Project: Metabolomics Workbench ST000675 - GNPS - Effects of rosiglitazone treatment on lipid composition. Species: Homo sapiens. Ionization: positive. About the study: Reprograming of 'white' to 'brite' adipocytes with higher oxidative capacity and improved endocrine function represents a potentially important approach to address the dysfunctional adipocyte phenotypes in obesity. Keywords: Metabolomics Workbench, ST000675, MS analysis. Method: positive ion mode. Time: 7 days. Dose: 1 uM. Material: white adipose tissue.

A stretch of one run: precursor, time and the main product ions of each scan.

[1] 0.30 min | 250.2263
strong (>30%): 208.173 166.127 124.081
medium (5-30%): 215.122 123.076 83.063
weak (<5%): 166.095

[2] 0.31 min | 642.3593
strong (>30%): 642.363 633.856
medium (5-30%): 625.339 625.317 490.291 283.175
weak (<5%): 624.821 385.214 341.194 331.172 297.161 279.146 191.093 177.105 175.096 133.087 103.044 89.062

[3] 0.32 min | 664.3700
strong (>30%): 659.061 658.723 655.860 653.047 647.352 133.087
medium (5-30%): 652.691 647.706 349.175 327.182 283.172 239.143 221.137 195.121 191.089 177.115 103.042 89.063

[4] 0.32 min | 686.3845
strong (>30%): 686.385
medium (5-30%): 677.883 677.855 459.276 133.089
weak (<5%): 680.427 650.050 431.091 341.018 243.122 209.140 207.127 195.125 155.075 151.097 137.060 87.052

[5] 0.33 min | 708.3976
strong (>30%): 703.089 702.745 699.885 697.081 371.215 133.086
medium (5-30%): 699.919 699.903 699.392 463.263 415.252 375.209 327.213 327.194 239.148 199.101 177.112 89.058

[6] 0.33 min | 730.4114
strong (>30%): 730.406 570.992 517.994 358.979 356.986 305.968
medium (5-30%): 623.994 517.984 515.991 464.989 464.968 462.965 411.984 409.995 409.980 327.206 303.975 195.126

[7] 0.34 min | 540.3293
strong (>30%): 531.797 523.290
medium (5-30%): 523.268 371.217 243.121 199.094 133.086 89.056
weak (<5%): 375.186 239.148 87.044

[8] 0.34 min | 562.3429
strong (>30%): 562.342 553.830 545.311
medium (5-30%): 553.812 529.598 501.287 415.246 133.087 89.065 89.058
weak (<5%): 87.050

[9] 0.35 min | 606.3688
strong (>30%): 606.374 597.853
medium (5-30%): 508.599 419.214 336.686 309.199 265.170 112.895
weak (<5%): 589.326 332.890 133.082

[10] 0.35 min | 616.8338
strong (>30%): 616.831 608.316 518.670 112.896
medium (5-30%): 542.704 458.710 442.738 436.670 420.692 362.725 336.696 308.855 294.871 292.876 286.798 270.828 262.758 114.892

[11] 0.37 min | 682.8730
strong (>30%): 682.876 584.720 288.802 234.916 112.894
medium (5-30%): 674.369 602.789 582.736 540.709 486.746 386.785 310.857 310.837 308.855 292.873 176.870 136.941 114.892

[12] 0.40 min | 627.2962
strong (>30%): 627.296
medium (5-30%): 528.839 430.871 332.894 234.919 136.941
weak (<5%): 528.997 528.864

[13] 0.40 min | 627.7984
strong (>30%): 627.802
medium (5-30%): 529.834 333.895 235.915 234.923
weak (<5%): 529.861

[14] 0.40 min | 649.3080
strong (>30%): 649.307
medium (5-30%): 551.227 551.195 551.058 392.920
weak (<5%): 234.917 112.892

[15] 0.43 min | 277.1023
strong (>30%): 277.105 157.019 112.895 96.926
medium (5-30%): 94.929

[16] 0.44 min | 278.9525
strong (>30%): 201.044 136.977
medium (5-30%): 278.954 180.964 158.999 112.890 78.939 78.932
weak (<5%): 149.014 94.929

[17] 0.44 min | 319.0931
strong (>30%): 319.095
medium (5-30%): 274.908 234.912 138.937 136.938 94.930
weak (<5%): 236.909 220.989 220.943 220.934 220.899 220.890 218.945 176.927 176.875 160.899 122.922 112.899

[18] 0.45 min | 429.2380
strong (>30%): 368.850 331.072 249.025
medium (5-30%): 331.120 294.926 248.988 218.942 136.974 136.940

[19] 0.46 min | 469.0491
strong (>30%): 469.048
weak (<5%): 176.869

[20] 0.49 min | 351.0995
strong (>30%): 351.099
medium (5-30%): 287.064 252.917
weak (<5%): 291.135 268.836 246.870 209.171 192.966 187.002 176.872 160.901 136.941 114.895 112.900 94.931

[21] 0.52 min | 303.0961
strong (>30%): 303.099
medium (5-30%): 138.937 136.940 122.929 94.935 94.929
weak (<5%): 138.971

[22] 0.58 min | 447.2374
strong (>30%): 447.244
medium (5-30%): 430.214 430.181 386.943 364.975 59.063
weak (<5%): 207.027 189.074 133.061 60.087 60.069 59.066

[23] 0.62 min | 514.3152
strong (>30%): 514.315
medium (5-30%): 415.212 119.086 100.114
weak (<5%): 512.676 454.164 281.139 135.080 83.087

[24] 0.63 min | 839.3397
strong (>30%): 453.168
medium (5-30%): 839.350 839.327 425.137

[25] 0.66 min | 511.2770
strong (>30%): 453.165
medium (5-30%): 511.271 437.199 97.079
weak (<5%): 470.152 407.022 353.075

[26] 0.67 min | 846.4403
strong (>30%): 432.238 415.211
medium (5-30%): 846.438 281.139 119.086
weak (<5%): 135.081

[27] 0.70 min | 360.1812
strong (>30%): 163.077 135.096
medium (5-30%): 279.153 214.945 154.932 105.032

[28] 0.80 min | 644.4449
strong (>30%): 230.248
medium (5-30%): 627.364 459.272 415.215 230.150
weak (<5%): 591.410 582.191 540.178 453.162 437.195

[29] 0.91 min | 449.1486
strong (>30%): 449.145 393.087 337.023
medium (5-30%): 260.995
weak (<5%): 227.047 163.019 147.119 83.051

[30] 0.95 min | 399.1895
strong (>30%): 399.192 343.131 338.960
medium (5-30%): 338.973 287.063 256.959 199.069 143.008 83.053
weak (<5%): 59.059

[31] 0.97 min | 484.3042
strong (>30%): 484.303
medium (5-30%): 88.115
weak (<5%): 363.983 102.127

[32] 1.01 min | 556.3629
strong (>30%): 556.356 427.108
medium (5-30%): 426.116 263.128 261.114 135.079
weak (<5%): 227.198 100.111

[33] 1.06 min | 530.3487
strong (>30%): 530.344
medium (5-30%): 470.145 425.973 116.140 88.114 74.100
weak (<5%): 495.244 313.144

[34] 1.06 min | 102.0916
strong (>30%): 102.093 60.048
medium (5-30%): 74.100 60.085 58.068

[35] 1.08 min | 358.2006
strong (>30%): 341.095
medium (5-30%): 358.202 313.144 256.967 247.052 228.096 165.073 152.063 149.024 135.091
weak (<5%): 229.047 185.096

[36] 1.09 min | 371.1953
strong (>30%): 59.066
weak (<5%): 157.096

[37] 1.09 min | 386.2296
strong (>30%): 369.204 369.180 369.124 313.121 219.137 215.142 201.127 173.135 159.078 74.099
medium (5-30%): 341.095 189.130 183.118 159.120 133.071
weak (<5%): 157.102

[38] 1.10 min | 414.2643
strong (>30%): 397.199 263.129
medium (5-30%): 247.135 135.082 133.065 129.054 119.085 88.115 85.030 69.037
weak (<5%): 397.261 280.137 171.122 157.099 111.044 107.088 102.129 83.047

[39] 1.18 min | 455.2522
strong (>30%): 455.254 59.064
medium (5-30%): 436.845 332.880
weak (<5%): 395.161 395.047 290.949

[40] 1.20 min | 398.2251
strong (>30%): 338.968 264.126 263.128 207.103 136.085 135.079 133.064 119.083 107.085
medium (5-30%): 142.077 133.099 120.100 120.089 119.098 111.055 111.040 101.025

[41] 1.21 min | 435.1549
strong (>30%): 435.160
medium (5-30%): 374.907

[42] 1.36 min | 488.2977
strong (>30%): 488.295 471.267 415.201 249.115
medium (5-30%): 428.031 428.003 415.225 368.036 340.039 135.076 133.061 100.114
weak (<5%): 135.083

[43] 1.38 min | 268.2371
strong (>30%): 268.240 251.185 143.153 126.093 125.108
medium (5-30%): 251.130 233.151 209.173 209.161 185.165 167.159 152.107 142.094 125.042 108.080 106.970 84.085 59.053

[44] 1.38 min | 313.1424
strong (>30%): 313.139 205.088 149.022 91.056
weak (<5%): 251.058

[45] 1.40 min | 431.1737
strong (>30%): 431.171
medium (5-30%): 386.934 375.122 371.001 368.977 223.055
weak (<5%): 335.171 273.092

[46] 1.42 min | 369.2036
strong (>30%): 268.164 119.086
medium (5-30%): 327.078 267.164 223.106 172.988 159.123 135.082 133.064 102.090 91.057
weak (<5%): 327.149 287.127 264.934 244.883 202.960 189.124 157.099

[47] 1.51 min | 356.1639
strong (>30%): 356.165 325.146 189.126 133.065
medium (5-30%): 339.196 296.117 296.103 270.102 119.084
weak (<5%): 297.119 181.063 180.056 145.098

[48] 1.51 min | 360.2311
strong (>30%): 360.229 163.077
medium (5-30%): 343.092 105.036
weak (<5%): 343.167 343.149 343.111 342.214 319.012 277.131 277.118 258.960 240.987 214.955 196.941 128.952 117.071 98.979

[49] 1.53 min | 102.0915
strong (>30%): 102.093 60.048
medium (5-30%): 60.086 58.073
weak (<5%): 74.097 72.085

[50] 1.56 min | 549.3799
strong (>30%): 549.374
medium (5-30%): 540.867 540.849 309.286 89.060

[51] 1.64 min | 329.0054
strong (>30%): 329.006 252.998 174.990 98.986
medium (5-30%): 250.997 222.889 176.988 128.953
weak (<5%): 59.065

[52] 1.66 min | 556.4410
strong (>30%): 556.437
medium (5-30%): 539.414 371.228 133.085
weak (<5%): 539.380 539.306 479.387 415.298 415.280 327.204 327.191 299.069 257.243 177.110 169.200 89.063

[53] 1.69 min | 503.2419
strong (>30%): 503.241 441.064 338.961 105.073
medium (5-30%): 383.183

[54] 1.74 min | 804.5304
strong (>30%): 804.531
medium (5-30%): 796.036 796.001 309.283
weak (<5%): 650.451 507.369

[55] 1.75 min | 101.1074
strong (>30%): 101.109 59.063
medium (5-30%): 84.092 60.047 56.061
weak (<5%): 60.085

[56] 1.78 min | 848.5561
strong (>30%): 848.568 840.063 309.280
medium (5-30%): 840.023 133.089

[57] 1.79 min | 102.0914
strong (>30%): 102.094 60.049
medium (5-30%): 74.102 60.084 58.069

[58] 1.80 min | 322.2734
strong (>30%): 322.270 262.983
medium (5-30%): 305.260 305.156

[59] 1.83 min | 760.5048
strong (>30%): 760.503 751.986 309.277
medium (5-30%): 743.462 309.284
weak (<5%): 177.117 133.085

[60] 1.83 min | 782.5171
strong (>30%): 782.514 309.277
medium (5-30%): 773.990
weak (<5%): 738.410 738.387 738.362 459.274 415.241 177.111
